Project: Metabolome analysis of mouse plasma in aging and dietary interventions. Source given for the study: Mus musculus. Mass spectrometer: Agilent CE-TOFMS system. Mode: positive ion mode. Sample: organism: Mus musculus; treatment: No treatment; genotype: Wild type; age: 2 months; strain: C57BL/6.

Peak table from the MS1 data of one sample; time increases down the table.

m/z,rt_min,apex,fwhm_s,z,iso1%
297.239,2.70,2.7e3,7,-,-
65.958,2.73,9.2e3,3,-,-
162.996,2.73,3.4e3,4,-,-
67.002,2.73,3.3e3,5,-,-
66.884,2.74,3.6e3,7,-,-
97.211,2.74,2.6e3,7,-,-
425.213,2.75,6.9e3,5,-,-
66.343,2.75,6.5e3,5,-,-
66.597,2.75,4.6e3,5,-,-
66.644,2.76,4.5e3,7,-,-
107.069,2.79,4.5e3,7,-,-
425.220,2.80,7.2e3,9,-,-
67.026,2.80,3.3e3,5,-,-
67.242,2.82,3.1e3,5,-,-
64.016,2.82,3.0e3,10,-,-
67.209,2.83,3.1e3,8,-,-
66.024,2.84,8.7e3,8,-,-
297.239,2.84,3.0e3,6,-,-
66.545,2.86,5.0e3,7,-,-
68.019,2.86,3.9e3,8,-,-
107.072,2.88,3.5e3,3,-,-
67.238,2.88,3.0e3,6,-,-
67.219,2.88,3.0e3,5,-,-
67.021,2.93,3.2e3,5,-,-
153.035,2.96,6.3e3,11,-,-
64.979,2.98,2.7e3,6,-,-
64.018,2.99,3.7e3,57,-,-
68.997,3.00,5.9e3,30,-,-
162.991,3.00,3.9e3,18,-,-
68.023,3.02,4.1e3,8,-,-
165.004,3.02,2.9e3,13,-,-
267.228,3.02,2.7e3,39,-,-
297.239,3.04,2.9e3,11,1,23
116.986,3.05,3.9e3,7,-,-
66.955,3.06,3.4e3,5,-,-
457.353,3.09,2.9e3,38,-,-
67.285,3.09,2.7e3,5,-,-
162.996,3.10,3.4e3,7,-,-
135.023,3.12,2.6e3,4,-,-
66.822,3.14,3.6e3,7,-,-
